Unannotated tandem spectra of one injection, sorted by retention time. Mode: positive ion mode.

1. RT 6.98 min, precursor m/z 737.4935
m/z (Th):
737.495 735.487
RelativeIntensity:
109 999

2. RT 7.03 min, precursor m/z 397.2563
m/z (Th):
397.256 395.746 395.177 392.722 332.204 321.116 292.234 287.136 269.095 243.101 237.183 235.133 175.022 149.120 107.085 103.036 89.059
RelativeIntensity:
999 21 18 18 28 23 26 25 20 26 22 27 26 33 37 22 25

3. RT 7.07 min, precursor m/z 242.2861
m/z (Th):
242.283 223.201 168.983 113.130 111.080
RelativeIntensity:
999 28 24 60 22

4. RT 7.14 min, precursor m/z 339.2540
m/z (Th):
339.251 337.247 316.133 299.084 296.340 282.204 247.090 245.222 241.961 228.092 183.077 175.147 153.103 124.087 123.098 121.099
RelativeIntensity:
999 49 47 74 49 66 104 57 60 82 88 71 52 74 60 71

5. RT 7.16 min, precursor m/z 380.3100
m/z (Th):
378.319 363.321 356.190 337.158 314.290 284.307 257.234 256.234 255.229 239.044 228.227 227.199 221.090 197.151 184.127 174.062 163.146 135.073 125.026 120.085 118.087 81.066
RelativeIntensity:
91 63 61 59 49 68 56 115 999 56 61 110 56 52 59 70 61 59 75 56 417 68

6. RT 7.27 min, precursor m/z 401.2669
m/z (Th):
401.264 399.315 399.267 385.325 377.246 279.175 258.115 229.992 179.070 171.088 159.118 137.131 125.016 113.060 93.068 90.946 83.008 81.070
RelativeIntensity:
999 63 33 46 33 33 46 46 47 54 33 43 33 33 67 44 27 29

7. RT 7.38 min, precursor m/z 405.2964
m/z (Th):
405.296 403.286 403.251 382.349 337.208 331.245 327.249 269.206 264.821 191.153 188.144 184.045 161.012 159.033 157.125 147.116 140.050 137.098 95.082 87.044
RelativeIntensity:
999 110 49 88 98 68 71 93 46 73 61 66 103 46 56 54 46 49 51 73

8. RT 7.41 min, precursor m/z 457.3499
m/z (Th):
457.350 437.386 436.315 413.333 411.778 384.320 381.743 337.216 308.261 307.261 290.125 289.254 218.102 171.138 166.094 149.092 135.120 133.101 108.040 90.060 89.060 86.092
RelativeIntensity:
999 48 39 90 40 39 60 46 79 78 34 40 46 60 43 48 39 72 39 57 64 42

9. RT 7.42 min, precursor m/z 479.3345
m/z (Th):
479.332 477.438 477.313 476.298 392.258 369.232 333.324 315.247 284.281 283.263 226.037 221.128 201.133 200.134 199.167 133.091 99.990 99.077 95.082 89.060 85.098 80.051
RelativeIntensity:
999 88 211 75 120 84 78 107 84 665 68 104 78 136 114 136 117 71 68 289 88 91

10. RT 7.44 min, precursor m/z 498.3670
m/z (Th):
492.326 479.394 285.269 284.266 283.263 239.237 177.112 133.084 89.059
RelativeIntensity:
42 55 54 132 999 56 42 122 70

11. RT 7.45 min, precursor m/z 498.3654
m/z (Th):
492.332 284.268 283.264 239.235 133.084 89.058
RelativeIntensity:
48 137 999 75 83 82

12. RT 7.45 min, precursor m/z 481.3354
m/z (Th):
479.328 284.266 283.263 240.243 178.116 177.110 133.084 89.059
RelativeIntensity:
100 215 999 47 41 165 215 215

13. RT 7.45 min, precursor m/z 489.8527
m/z (Th):
488.299 284.265 283.262 283.177 255.230 199.127 166.091 165.095 155.103 133.086
RelativeIntensity:
119 154 999 45 48 61 56 125 41 59

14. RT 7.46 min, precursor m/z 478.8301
m/z (Th):
284.268 283.262 239.235 221.140 133.085 89.058
RelativeIntensity:
164 999 56 43 213 128

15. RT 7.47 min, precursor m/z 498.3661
m/z (Th):
495.325 492.330 479.397 284.266 283.263 239.239 166.091 89.058
RelativeIntensity:
41 49 46 80 999 44 41 65

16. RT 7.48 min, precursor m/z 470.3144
m/z (Th):
470.316 468.317 397.258 284.271 283.263 239.239 205.096 188.101 177.112 166.087 144.075 95.084 89.059
RelativeIntensity:
120 47 98 253 999 156 45 46 41 56 51 43 215

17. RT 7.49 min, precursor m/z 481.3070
m/z (Th):
481.307 479.330 284.266 283.263 239.235 133.084 89.059
RelativeIntensity:
999 59 108 531 46 88 63

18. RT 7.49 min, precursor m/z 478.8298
m/z (Th):
285.264 284.268 283.265 255.230 254.140 239.235 188.099 133.085 89.059
RelativeIntensity:
46 167 999 84 66 65 72 98 207

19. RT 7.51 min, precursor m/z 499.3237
m/z (Th):
499.325 497.506 496.820 496.414 496.384 496.306 492.833 492.328 437.239 329.226 284.265 283.263 283.224 232.125 221.140 210.117 199.176 166.094 155.142 119.090 109.100 89.058
RelativeIntensity:
999 25 17 22 25 35 29 35 18 25 52 390 20 26 18 32 25 52 20 18 35 48

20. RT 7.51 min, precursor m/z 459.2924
m/z (Th):
459.289 457.346 457.285 456.282 284.264 283.265 239.240 221.137 207.168 185.073 177.107 133.084 109.101 95.083 89.057
RelativeIntensity:
831 73 42 73 181 999 87 69 48 46 86 149 77 51 88

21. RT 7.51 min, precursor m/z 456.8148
m/z (Th):
331.253 284.265 283.264 283.170 283.018 240.242 227.208 208.131 184.176 177.109 173.080 171.118 151.151 148.109 136.031 133.083 117.086 107.073 105.068 95.084 89.059 83.087
RelativeIntensity:
61 139 999 59 61 61 63 96 66 80 73 82 73 89 87 360 73 71 59 63 216 68

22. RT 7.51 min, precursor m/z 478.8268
m/z (Th):
477.326 459.166 333.182 311.212 285.209 284.268 283.264 276.147 270.254 256.230 255.229 239.243 232.132 199.171 177.109 133.085 124.081 123.115 111.079 98.976 97.098 89.060
RelativeIntensity:
49 55 49 46 54 313 999 64 54 77 291 141 83 83 83 129 43 67 46 58 57 164

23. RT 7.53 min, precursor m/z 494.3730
m/z (Th):
494.367 449.361 375.295 333.280 284.269 283.265 265.163 256.231 256.197 255.233 255.200 224.163 211.201 211.104 203.129 199.174 199.126 171.138 166.089 157.121 116.986 85.103
RelativeIntensity:
166 71 60 65 62 297 71 84 65 999 67 65 73 62 71 62 62 60 77 77 60 73

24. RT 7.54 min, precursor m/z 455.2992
m/z (Th):
455.297 448.272 437.320 395.313 373.766 339.277 322.270 284.269 283.264 263.086 244.037 239.229 221.160 181.035 177.116 175.126 159.113 156.140 146.092 133.084 98.985 97.103
RelativeIntensity:
999 42 42 47 32 51 36 150 184 35 54 26 33 60 50 47 26 56 47 63 42 36

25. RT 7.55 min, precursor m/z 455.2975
m/z (Th):
455.297 453.303 452.353 435.349 412.874 405.257 378.202 331.285 313.267 285.239 284.263 283.261 215.174 168.068 150.025 136.031 116.991 98.982 95.023
RelativeIntensity:
999 61 38 36 40 77 33 35 31 94 38 56 52 77 42 38 63 31 52

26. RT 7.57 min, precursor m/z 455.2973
m/z (Th):
455.300 453.325 453.243 452.880 452.318 410.335 376.751 199.169 196.078 175.090 141.128 140.995 133.082 98.980 89.054
RelativeIntensity:
999 75 57 76 40 32 71 48 63 50 42 59 40 80 57

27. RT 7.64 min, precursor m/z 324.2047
m/z (Th):
324.206 321.120 307.243 303.281 286.263 283.253 282.310 234.240 207.054 189.042 183.138 177.045 174.071 137.127 95.072 83.086 81.070
RelativeIntensity:
999 89 71 54 62 62 54 77 83 89 71 80 113 71 77 190 140

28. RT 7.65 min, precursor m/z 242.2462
m/z (Th):
242.285 242.250 242.206 242.164
RelativeIntensity:
999 305 52 43

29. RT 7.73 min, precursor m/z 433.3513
m/z (Th):
284.266 283.263 166.087 98.984
RelativeIntensity:
129 999 41 115

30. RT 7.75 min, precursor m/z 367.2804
m/z (Th):
367.282 365.248 309.086 308.270 289.293 266.128 241.046 229.103 214.001 196.978 163.027 99.078
RelativeIntensity:
999 46 67 64 62 48 56 54 86 80 70 83

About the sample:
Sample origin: Homo sapiens
Instrument: maXis
Study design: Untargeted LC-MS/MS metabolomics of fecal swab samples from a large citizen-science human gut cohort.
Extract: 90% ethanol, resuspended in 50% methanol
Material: feces
Project: AmericanGut3K dataset
Keywords: Fecal
Repository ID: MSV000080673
